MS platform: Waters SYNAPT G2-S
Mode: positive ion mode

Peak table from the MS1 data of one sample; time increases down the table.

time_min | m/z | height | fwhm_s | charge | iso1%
0.64 | 127.112 | 7.3e2 | 4 | - | -
0.64 | 259.171 | 4.9e2 | 6 | - | -
0.66 | 204.102 | 2.4e3 | 5 | - | -
0.66 | 177.055 | 2.2e3 | 4 | - | -
0.66 | 136.075 | 2.2e3 | 6 | - | -
0.66 | 183.101 | 1.8e3 | 5 | - | -
0.66 | 158.060 | 1.7e3 | 7 | - | -
0.66 | 219.148 | 1.6e3 | 8 | - | -
0.66 | 337.106 | 1.2e3 | 6 | - | -
0.66 | 263.126 | 1.1e3 | 3 | - | -
0.66 | 155.071 | 1.1e3 | 7 | - | -
0.66 | 181.170 | 7.9e2 | 8 | - | -
0.66 | 248.091 | 6.5e2 | 5 | - | -
0.68 | 159.092 | 2.1e3 | 9 | - | -
0.68 | 179.118 | 1.7e3 | 4 | - | -
0.68 | 215.119 | 1.7e3 | 6 | - | -
0.68 | 153.128 | 1.6e3 | 6 | - | -
0.68 | 145.076 | 1.5e3 | 6 | - | -
0.68 | 243.064 | 1.5e3 | 8 | - | -
0.68 | 361.201 | 1.3e3 | 6 | - | -
0.68 | 167.070 | 1.3e3 | 13 | - | -
0.68 | 347.185 | 1.2e3 | 6 | - | -
0.68 | 242.083 | 1.0e3 | 5 | - | -
0.68 | 177.091 | 9.3e2 | 12 | - | -
0.68 | 152.107 | 8.6e2 | 9 | - | -
0.68 | 289.180 | 8.6e2 | 6 | - | -
0.68 | 349.199 | 7.8e2 | 9 | - | -
0.68 | 135.044 | 7.6e2 | 7 | - | -
0.68 | 305.176 | 7.5e2 | 4 | - | -
0.68 | 333.205 | 7.3e2 | 8 | - | -
0.68 | 277.180 | 7.1e2 | 5 | - | -
0.69 | 157.102 | 1.3e3 | 4 | - | -
0.69 | 142.067 | 1.2e3 | 6 | - | -
0.69 | 133.076 | 8.3e2 | 5 | - | -
0.71 | 225.160 | 2.7e3 | 4 | - | -
0.71 | 133.052 | 2.0e3 | 5 | - | -
0.71 | 233.079 | 1.1e3 | 5 | - | -
0.71 | 117.057 | 9.4e2 | 6 | - | -
0.71 | 217.133 | 8.1e2 | 5 | - | -
0.73 | 165.139 | 1.9e3 | 5 | - | -
0.73 | 220.097 | 1.1e3 | 13 | - | -
0.73 | 363.179 | 8.9e2 | 6 | - | -
0.75 | 124.043 | 2.8e3 | 4 | - | -
0.75 | 163.087 | 2.1e3 | 7 | - | -
0.75 | 197.060 | 1.0e3 | 10 | - | -
0.75 | 109.076 | 9.9e2 | 9 | - | -
0.75 | 208.144 | 9.6e2 | 8 | - | -
0.75 | 281.136 | 9.0e2 | 7 | - | -
0.76 | 207.113 | 2.8e3 | 5 | - | -
0.76 | 195.113 | 2.5e3 | 6 | - | -
0.76 | 153.090 | 2.5e3 | 5 | - | -
0.76 | 195.149 | 2.4e3 | 7 | - | -
0.76 | 225.124 | 2.3e3 | 7 | - | -
0.76 | 126.092 | 2.2e3 | 5 | - | -
0.76 | 126.055 | 2.2e3 | 5 | - | -
0.76 | 138.091 | 2.1e3 | 11 | - | -
0.76 | 254.102 | 1.2e3 | 12 | - | -
0.76 | 232.098 | 1.2e3 | 12 | - | -
0.76 | 234.112 | 9.5e2 | 14 | - | -
0.76 | 186.057 | 9.3e2 | 9 | - | -
0.76 | 284.185 | 9.0e2 | 9 | - | -
0.76 | 275.127 | 8.0e2 | 13 | - | -
0.78 | 181.086 | 2.8e3 | 4 | - | -
0.78 | 163.075 | 2.8e3 | 4 | - | -
0.78 | 215.142 | 2.8e3 | 5 | - | -
0.78 | 240.159 | 2.8e3 | 11 | - | -
0.78 | 114.066 | 2.7e3 | 7 | - | -
0.78 | 131.086 | 2.7e3 | 4 | - | -
0.78 | 159.117 | 2.7e3 | 4 | - | -
0.78 | 149.071 | 2.7e3 | 4 | - | -
0.78 | 165.091 | 2.6e3 | 7 | - | -
0.78 | 150.091 | 2.6e3 | 5 | - | -
0.78 | 193.122 | 2.5e3 | 5 | - | -
0.78 | 288.126 | 2.5e3 | 7 | - | -
0.78 | 209.154 | 2.5e3 | 4 | - | -
0.78 | 235.169 | 2.5e3 | 4 | - | -
0.78 | 223.170 | 2.5e3 | 5 | - | -
0.78 | 132.081 | 2.4e3 | 6 | - | -
0.78 | 123.080 | 2.4e3 | 5 | - | -
0.78 | 203.143 | 2.3e3 | 4 | - | -
0.78 | 221.153 | 2.3e3 | 6 | - | -
0.78 | 207.101 | 2.3e3 | 7 | - | -
0.78 | 177.164 | 2.3e3 | 8 | - | -
0.78 | 130.065 | 2.2e3 | 4 | - | -
0.78 | 317.175 | 2.2e3 | 3 | - | -
0.78 | 151.076 | 2.2e3 | 6 | - | -
0.78 | 277.106 | 2.2e3 | 6 | - | -
0.78 | 224.092 | 2.2e3 | 4 | - | -
0.78 | 150.055 | 2.1e3 | 7 | - | -
0.78 | 238.107 | 2.1e3 | 10 | - | -
0.78 | 233.153 | 2.1e3 | 5 | - | -
0.78 | 161.132 | 2.1e3 | 6 | - | -
0.78 | 222.149 | 2.0e3 | 10 | - | -
0.78 | 169.098 | 2.0e3 | 4 | - | -
0.78 | 395.204 | 2.0e3 | 5 | - | -
0.78 | 206.118 | 2.0e3 | 7 | - | -
0.78 | 115.054 | 2.0e3 | 4 | - | -
0.78 | 193.086 | 1.9e3 | 8 | - | -
0.78 | 236.092 | 1.9e3 | 9 | - | -
0.78 | 185.131 | 1.9e3 | 7 | - | -
0.78 | 187.148 | 1.9e3 | 7 | - | -
0.78 | 175.112 | 1.9e3 | 6 | - | -
0.78 | 213.161 | 1.9e3 | 3 | - | -
0.78 | 263.127 | 1.9e3 | 5 | - | -
0.78 | 149.132 | 1.9e3 | 8 | - | -
0.78 | 194.154 | 1.8e3 | 12 | - | -
0.78 | 329.175 | 1.8e3 | 7 | - | -
0.78 | 141.071 | 1.8e3 | 8 | - | -
0.78 | 247.133 | 1.8e3 | 5 | - | -
0.78 | 199.146 | 1.8e3 | 10 | - | -
0.78 | 194.081 | 1.7e3 | 7 | - | -
0.78 | 128.062 | 1.7e3 | 7 | - | -
0.78 | 307.164 | 1.7e3 | 7 | - | -
0.78 | 205.097 | 1.7e3 | 8 | - | -
0.78 | 194.117 | 1.6e3 | 9 | - | -
0.78 | 161.096 | 1.6e3 | 8 | - | -
0.78 | 219.174 | 1.5e3 | 5 | - | -
0.78 | 192.102 | 1.5e3 | 17 | - | -
0.78 | 164.107 | 1.5e3 | 8 | - | -
0.78 | 210.112 | 1.5e3 | 8 | - | -
0.78 | 201.128 | 1.5e3 | 10 | - | -
0.78 | 240.122 | 1.5e3 | 7 | - | -
0.78 | 171.116 | 1.5e3 | 13 | - | -
0.78 | 109.065 | 1.5e3 | 14 | - | -
0.78 | 294.135 | 1.5e3 | 9 | - | -
0.78 | 208.133 | 1.4e3 | 7 | - | -
0.78 | 226.107 | 1.4e3 | 7 | - | -
0.78 | 117.070 | 1.4e3 | 9 | - | -
0.78 | 193.098 | 1.4e3 | 8 | - | -
0.78 | 255.135 | 1.4e3 | 6 | - | -
0.78 | 306.135 | 1.4e3 | 8 | - | -
0.78 | 252.123 | 1.3e3 | 7 | - | -
0.78 | 153.102 | 1.3e3 | 12 | - | -
0.78 | 277.144 | 1.2e3 | 14 | - | -
0.78 | 214.145 | 1.2e3 | 15 | - | -
0.78 | 212.128 | 1.2e3 | 13 | - | -
0.78 | 220.133 | 1.1e3 | 9 | - | -
0.78 | 293.136 | 1.1e3 | 11 | - | -
0.80 | 109.101 | 2.8e3 | 6 | - | -
0.80 | 251.150 | 2.7e3 | 7 | - | -
0.80 | 200.128 | 2.7e3 | 7 | - | -
0.80 | 195.101 | 2.6e3 | 5 | - | -
0.80 | 263.164 | 2.6e3 | 6 | - | -
0.80 | 281.175 | 2.5e3 | 8 | - | -
0.80 | 135.117 | 2.5e3 | 5 | - | -
0.80 | 217.123 | 2.4e3 | 6 | - | -
0.80 | 245.128 | 2.1e3 | 15 | - | -
0.80 | 248.129 | 2.1e3 | 9 | - | -
0.80 | 310.201 | 2.0e3 | 6 | - | -
0.80 | 224.128 | 2.0e3 | 15 | - | -
0.80 | 254.175 | 1.9e3 | 4 | - | -
0.80 | 245.154 | 1.8e3 | 9 | - | -
0.80 | 236.128 | 1.8e3 | 6 | - | -
0.80 | 213.124 | 1.8e3 | 26 | - | -
0.80 | 120.081 | 1.6e3 | 8 | - | -
0.80 | 282.172 | 1.2e3 | 10 | - | -
0.80 | 231.113 | 1.2e3 | 9 | - | -
0.80 | 141.102 | 9.6e2 | 17 | - | -
0.80 | 147.044 | 9.1e2 | 13 | - | -
0.80 | 258.170 | 8.5e2 | 11 | - | -
0.80 | 254.138 | 7.7e2 | 14 | - | -
0.80 | 182.117 | 7.6e2 | 14 | - | -
0.81 | 370.222 | 2.3e3 | 6 | - | -
0.81 | 279.158 | 1.9e3 | 8 | - | -
0.81 | 295.165 | 1.8e3 | 4 | - | -
0.81 | 297.145 | 1.6e3 | 4 | - | -
0.81 | 198.113 | 1.5e3 | 10 | - | -
0.81 | 128.070 | 8.1e2 | 30 | - | -
0.84 | 342.228 | 1.8e3 | 6 | - | -
0.84 | 194.103 | 6.7e2 | 9 | - | -
0.86 | 208.097 | 2.4e3 | 16 | - | -
0.86 | 142.068 | 1.0e3 | 6 | - | -
0.86 | 263.140 | 8.6e2 | 12 | - | -
0.86 | 324.192 | 6.7e2 | 6 | - | -
0.88 | 281.150 | 2.8e3 | 9 | - | -
0.88 | 251.140 | 2.1e3 | 8 | - | -
0.88 | 167.107 | 1.8e3 | 11 | - | -
0.88 | 302.196 | 1.4e3 | 6 | - | -
0.88 | 328.210 | 1.2e3 | 18 | - | -
0.88 | 303.098 | 1.1e3 | 4 | - | -
0.88 | 221.128 | 1.0e3 | 7 | - | -
0.88 | 231.043 | 1.0e3 | 16 | - | -
0.88 | 416.300 | 9.7e2 | 4 | - | -
0.89 | 181.122 | 2.5e3 | 14 | - | -
0.89 | 303.132 | 2.0e3 | 25 | - | -
0.89 | 168.100 | 1.1e3 | 9 | - | -
0.89 | 186.113 | 8.4e2 | 6 | - | -
0.89 | 178.050 | 6.7e2 | 18 | - | -
0.89 | 296.127 | 5.1e2 | 10 | - | -
0.91 | 253.155 | 2.2e3 | 12 | - | -
0.91 | 271.096 | 1.4e3 | 7 | - | -
0.93 | 200.164 | 1.1e3 | 18 | - | -
0.93 | 135.055 | 9.0e2 | 12 | - | -
0.93 | 447.128 | 6.2e2 | 15 | - | -
0.93 | 249.127 | 5.9e2 | 9 | - | -
0.95 | 277.112 | 6.0e2 | 10 | - | -
0.96 | 762.220 | 6.4e2 | 13 | - | -
0.98 | 214.107 | 5.8e2 | 22 | - | -
0.98 | 298.146 | 5.1e2 | 6 | - | -
0.98 | 449.100 | 5.1e2 | 7 | - | -
